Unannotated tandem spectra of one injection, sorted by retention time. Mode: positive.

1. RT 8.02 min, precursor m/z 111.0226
> 20 %: m/z 111.024 / 99.012 / 98.941 / 101.094

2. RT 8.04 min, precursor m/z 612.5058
> 20 %: m/z 612.503 / 529.413 / 133.088 / 425.337 / 596.473 / 423.363 / 595.476 / 299.265 / 426.350 / 609.513 / 295.229 / 239.187 / 261.136 / 87.082 / 295.192
5–20 %: m/z 89.064 / 118.085 / 196.119 / 409.371 / 421.350 / 169.083 / 511.321 / 577.470 / 375.382 / 479.361 / 530.412 / 597.495 / 141.072 / 339.181 / 375.305 / 87.049 / 97.101 / 113.099 / 115.076 / 152.115 / 155.147

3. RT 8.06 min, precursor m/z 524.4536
> 20 %: m/z 507.428 / 508.431 / 524.453 / 133.089 / 239.153 / 283.181
5–20 %: m/z 221.140 / 253.141 / 505.441 / 509.446 / 89.063 / 107.973 / 269.258 / 157.128 / 175.150 / 161.137 / 132.102 / 265.143 / 506.398 / 151.114 / 177.098 / 215.176 / 325.215 / 268.264 / 279.714 / 468.771 / 176.992 / 211.111 / 117.091 / 181.104 / 356.204 / 449.344 / 467.257 / 521.382 / 195.126 / 295.228

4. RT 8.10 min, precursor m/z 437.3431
> 20 %: m/z 437.344
5–20 %: m/z 419.377 / 195.121
≤ 5 %: m/z 187.149 / 213.170 / 173.131 / 424.932 / 420.380 / 147.118 / 121.117 / 185.139 / 175.114 / 225.129 / 358.970 / 207.191 / 107.078 / 399.728 / 231.138 / 259.222 / 203.140 / 203.182 / 180.992 / 181.091 / 89.065 / 157.100 / 279.172 / 172.092 / 401.311 / 421.360 / 95.090 / 168.094 / 215.145 / 421.419 / 435.213 / 191.184 / 209.116

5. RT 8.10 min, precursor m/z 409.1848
> 20 %: m/z 172.117
5–20 %: m/z 173.123 / 116.056 / 204.091 / 118.074 / 163.119 / 107.089 / 147.068
≤ 5 %: m/z 407.301 / 177.130 / 239.184 / 86.912 / 109.122 / 118.052 / 392.352 / 203.181 / 109.066 / 113.961 / 155.106 / 351.299 / 137.064 / 81.076 / 101.062 / 201.128 / 309.053 / 169.108 / 255.218 / 367.357 / 199.041 / 213.162 / 327.272 / 389.132 / 206.084 / 407.352 / 241.171 / 145.107

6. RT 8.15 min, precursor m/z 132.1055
> 20 %: m/z 132.104 / 86.099
5–20 %: m/z 112.022 / 111.021 / 109.019 / 125.069 / 121.028 / 100.017 / 118.972 / 124.967 / 115.969 / 114.957 / 116.976 / 117.958
≤ 5 %: m/z 106.065 / 93.887

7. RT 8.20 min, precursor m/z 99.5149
> 20 %: m/z 97.011 / 89.005 / 85.092 / 92.947 / 88.863

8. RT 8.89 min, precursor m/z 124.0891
> 20 %: m/z 124.089
5–20 %: m/z 107.033

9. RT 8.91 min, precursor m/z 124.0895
> 20 %: m/z 124.089
≤ 5 %: m/z 118.063 / 107.060

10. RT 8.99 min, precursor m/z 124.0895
> 20 %: m/z 124.089
5–20 %: m/z 83.064
≤ 5 %: m/z 106.079

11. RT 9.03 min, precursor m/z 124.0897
> 20 %: m/z 124.089
5–20 %: m/z 96.031 / 116.992
≤ 5 %: m/z 91.103

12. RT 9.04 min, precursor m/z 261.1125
> 20 %: m/z 119.956 / 110.071 / 111.933 / 101.996
5–20 %: m/z 253.864

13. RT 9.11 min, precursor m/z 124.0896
> 20 %: m/z 124.089
≤ 5 %: m/z 110.044 / 83.062 / 101.969 / 103.133 / 122.121

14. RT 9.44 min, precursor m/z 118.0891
> 20 %: m/z 118.088 / 116.971 / 118.119 / 117.841

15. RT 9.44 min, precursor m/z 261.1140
> 20 %: m/z 261.113
5–20 %: m/z 96.085 / 80.952 / 135.114 / 243.985 / 245.142 / 243.154

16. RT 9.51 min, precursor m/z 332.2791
> 20 %: m/z 149.119
5–20 %: m/z 105.076 / 150.124 / 315.248
≤ 5 %: m/z 89.099 / 177.134 / 184.958 / 129.915 / 128.023 / 78.887 / 296.317 / 241.173 / 291.949 / 173.153 / 151.008

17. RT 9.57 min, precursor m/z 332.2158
> 20 %: m/z 149.092
5–20 %: m/z 150.096 / 105.058 / 141.116 / 315.279
≤ 5 %: m/z 133.008 / 315.188 / 330.409 / 148.966 / 179.178 / 209.165 / 193.191 / 330.298 / 330.226 / 94.953 / 288.902 / 330.193 / 290.899 / 316.185 / 190.081 / 329.323 / 239.288

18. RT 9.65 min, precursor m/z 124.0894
> 20 %: m/z 124.090
≤ 5 %: m/z 113.914

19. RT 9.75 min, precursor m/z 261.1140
> 20 %: m/z 261.115
5–20 %: m/z 228.290 / 124.044 / 171.079 / 186.133 / 183.105 / 234.905 / 182.823 / 183.183 / 248.759 / 195.815

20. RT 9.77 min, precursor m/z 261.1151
> 20 %: m/z 184.113 / 220.899 / 109.104 / 183.100 / 220.873 / 225.150 / 200.016 / 244.094 / 82.950
5–20 %: m/z 161.130

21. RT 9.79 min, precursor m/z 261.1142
> 20 %: m/z 145.100 / 259.123 / 147.087 / 90.978 / 189.095 / 107.089 / 181.867 / 209.122 / 184.107 / 203.083 / 180.872 / 199.145
5–20 %: m/z 170.030

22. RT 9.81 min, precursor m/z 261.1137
> 20 %: m/z 261.114
5–20 %: m/z 165.987 / 136.076 / 209.116 / 218.133 / 214.185 / 235.094 / 156.878 / 91.898 / 244.187
≤ 5 %: m/z 225.215

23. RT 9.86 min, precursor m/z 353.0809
> 20 %: m/z 351.216 / 351.180 / 89.061 / 281.151 / 113.131 / 158.969 / 174.103 / 218.924 / 267.128 / 305.106 / 313.102 / 265.147 / 351.130 / 333.203 / 331.344 / 348.944 / 216.931 / 183.105 / 210.134 / 293.135
5–20 %: m/z 351.253 / 335.278 / 271.270 / 163.111 / 190.895

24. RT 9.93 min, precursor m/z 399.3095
> 20 %: m/z 399.310
5–20 %: m/z 130.167 / 217.087 / 278.137 / 397.336 / 348.384 / 123.050 / 359.151 / 295.185 / 329.206 / 337.112 / 385.209 / 264.857 / 365.155 / 116.057 / 345.259 / 360.045 / 243.942 / 311.062 / 184.890 / 358.835 / 357.154 / 358.165 / 394.164 / 397.287 / 86.098 / 219.852 / 295.236 / 354.993
≤ 5 %: m/z 74.903

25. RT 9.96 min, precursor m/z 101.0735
> 20 %: m/z 101.074 / 98.007 / 89.006 / 99.007 / 78.930
5–20 %: m/z 80.003
≤ 5 %: m/z 88.027 / 85.050

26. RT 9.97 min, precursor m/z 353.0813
> 20 %: m/z 353.081 / 309.904 / 230.135
5–20 %: m/z 151.097 / 342.373 / 250.870 / 333.878 / 231.905 / 119.091 / 125.132 / 299.999 / 309.847 / 350.866 / 238.929 / 260.879 / 124.089 / 324.939 / 229.905 / 290.846 / 294.141 / 180.901 / 309.241 / 166.890 / 270.842 / 351.213 / 268.968 / 116.949 / 238.886 / 350.997 / 320.849 / 105.936 / 189.984 / 225.851 / 265.918 / 267.870 / 269.007

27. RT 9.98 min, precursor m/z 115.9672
> 20 %: m/z 115.966
5–20 %: m/z 98.964 / 92.956 / 88.933 / 113.971 / 97.971 / 74.941 / 102.945 / 80.067 / 104.954

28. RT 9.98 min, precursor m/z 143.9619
> 20 %: m/z 121.969 / 114.960 / 116.976 / 115.967 / 84.962 / 125.989 / 132.970 / 130.954 / 74.938 / 117.963 / 117.981 / 126.969 / 102.971 / 133.978 / 135.975
5–20 %: m/z 143.961 / 103.064 / 97.970 / 113.964 / 103.956 / 141.960 / 134.970 / 131.965 / 117.944 / 75.949 / 122.022 / 118.966 / 141.985 / 118.855 / 120.966 / 137.959 / 98.979 / 100.115 / 124.966 / 82.942 / 85.965

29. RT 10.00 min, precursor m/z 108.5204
> 20 %: m/z 87.006
5–20 %: m/z 96.012 / 86.009 / 98.019 / 78.001
≤ 5 %: m/z 82.005 / 95.015 / 98.988 / 105.021 / 99.019 / 97.959

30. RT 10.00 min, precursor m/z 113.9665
> 20 %: m/z 113.967
5–20 %: m/z 90.951 / 99.009
≤ 5 %: m/z 100.945 / 108.963 / 90.006 / 74.877 / 102.012 / 111.020 / 110.021 / 101.028 / 101.098 / 102.953 / 110.922 / 102.901

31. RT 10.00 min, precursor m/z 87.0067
> 20 %: m/z 87.006
5–20 %: m/z 78.002

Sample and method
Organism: Homo sapiens
MS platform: maXis
Preparation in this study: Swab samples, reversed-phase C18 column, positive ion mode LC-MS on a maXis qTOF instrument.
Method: C18 column, positive mode, maXis
Material: skin swab, foot
Title: Surferbiome Morocco
Tags: surferbiome, americangut
